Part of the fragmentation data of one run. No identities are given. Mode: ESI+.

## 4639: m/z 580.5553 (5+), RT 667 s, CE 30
           m/z  intensità [%]
      199.1254             69
      199.6268             14
      212.1337              9
      221.1387            100
      221.6404             16
      229.6519             16
      243.1518             44
      243.6530             10
      251.6648             12
      256.1644             11
      265.1650             33
      270.8395             11
      273.6777             10
      283.1753             21
      309.1918             14
      327.2018             14
      353.2177             10
      371.2285             10

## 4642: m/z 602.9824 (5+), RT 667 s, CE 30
           m/z  intensità [%]
      207.6390             19
      221.1386            100
      229.6519             27
      243.1516             32
      251.6651             24
      265.1646             24
      273.6777             20
      283.1753             18
      295.6909             15
      317.7053             16
      595.9730             29
      596.1731             58
      596.3730             53
      596.5703             19
      599.3775             39
      599.5777             66
      599.7784             49
      599.9785             32

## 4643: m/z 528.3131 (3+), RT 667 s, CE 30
           m/z  intensità [%]
      110.0362             15
      133.0859             39
      149.0234             23
      177.1122             17
      193.0496             68
      194.0529              6
      221.1386              9
      229.6521              4
      237.0759            100
      238.0793             12
      281.1019              6
      656.9064              8
      657.4073              5
      665.4196             10
      665.9221              8
      687.4330              6
      783.4539              6
      783.9534              5

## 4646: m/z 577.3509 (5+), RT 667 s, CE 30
           m/z  intensità [%]
      199.1253             73
      199.6282             11
      207.0655             86
      219.1231              8
      221.1387            100
      221.6402             14
      229.6516             10
      237.0766             13
      243.1515             40
      243.6532              9
      251.6645             14
      265.1648             26
      283.1748             20
      300.1917              9
      309.1910             14
      327.2002             15
      353.2179              9
      371.2282             12

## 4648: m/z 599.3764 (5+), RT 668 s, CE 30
           m/z  intensità [%]
      207.6390             16
      221.1386            100
      221.6406             15
      229.6520             39
      243.1514             42
      251.6644             30
      256.1635             13
      265.1647             32
      273.6778             23
      283.1752             20
      285.5161             17
      295.6905             18
      300.1911             20
      305.8672             13
      314.8662             17
      353.2177             16
      596.1755             13
      596.3733             16

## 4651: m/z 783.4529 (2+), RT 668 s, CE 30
           m/z  intensità [%]
      110.0362             21
      133.0859             37
      149.0234             19
      177.1122             14
      193.0496             46
      237.0759            100
      238.0793              9
      281.1021             27
      325.1285              8
      355.2635             35
      356.2665              9
      357.2744              6
      369.1551              6
      373.2739             18
      765.9363              6
      774.9407             13
      775.4413              9
      783.4538             57

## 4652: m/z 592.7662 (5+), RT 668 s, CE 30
           m/z  intensità [%]
      207.6392             17
      221.1387            100
      221.6404             18
      229.6521             29
      237.0753             15
      243.1517             50
      251.6645             23
      265.1649             34
      270.8404             19
      273.6791             18
      283.1762             17
      285.5164             14
      287.1781             12
      300.1912             16
      327.2006             14
      343.1654             27
      344.1695             36
      467.2291             13

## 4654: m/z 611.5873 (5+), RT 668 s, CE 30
           m/z  intensità [%]
      221.1387            100
      229.6520             31
      243.1517             38
      251.6649             26
      265.1647             26
      273.6783             24
      283.1754             16
      317.7038             17
      353.2175             17
      604.7787             21
      604.9771             63
      605.1786             47
      605.3788             28
      608.1832             32
      608.3835             91
      608.5833             69
      608.7833             35
      608.9847             16

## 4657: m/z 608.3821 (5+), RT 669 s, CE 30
           m/z  intensità [%]
      221.1387            100
      221.6399             17
      229.6523             35
      243.1516             35
      251.6650             24
      265.1651             24
      273.6783             21
      283.1746             18
      295.6931             14
      303.1710             17
      319.1668             15
      320.5423             15
      339.7166             15
      353.2171             17
      411.1998             16
      509.1681             19
      591.3635             16
      605.1819             15

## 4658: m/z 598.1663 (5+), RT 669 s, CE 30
           m/z  intensità [%]
      207.6390              8
      219.1234              8
      221.1387            100
      221.6404             18
      222.1420              9
      229.6520             20
      243.1518             43
      243.6530             13
      251.6649             14
      256.1655              8
      265.1649             40
      273.6777             10
      283.1749             16
      309.1912             15
      327.2017             15
      353.2170             10
      371.2278             12
      415.2563              8

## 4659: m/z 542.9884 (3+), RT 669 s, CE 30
           m/z  intensità [%]
      133.0859             40
      149.0235             25
      177.1122             18
      193.0496             68
      194.0532              6
      199.1251              4
      221.1385              9
      229.6517              4
      237.0759            100
      238.0793             12
      243.1515              4
      281.1023              7
      678.9200              7
      679.4191              6
      687.4327             10
      687.9340              7
      709.4465              5
      805.9703              4

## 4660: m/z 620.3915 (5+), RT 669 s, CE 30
           m/z  intensità [%]
      221.1387            100
      229.6521             32
      243.1517             40
      251.6651             31
      265.1646             22
      273.6780             18
      283.1751             18
      309.1914             16
      317.7039             16
      613.5833             30
      613.7832             47
      613.9835             45
      616.9891             49
      617.1888             91
      617.3885             80
      617.5881             34
      617.7911             18
      620.3946             20

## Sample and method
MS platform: Thermo Scientific Q Exactive Plus
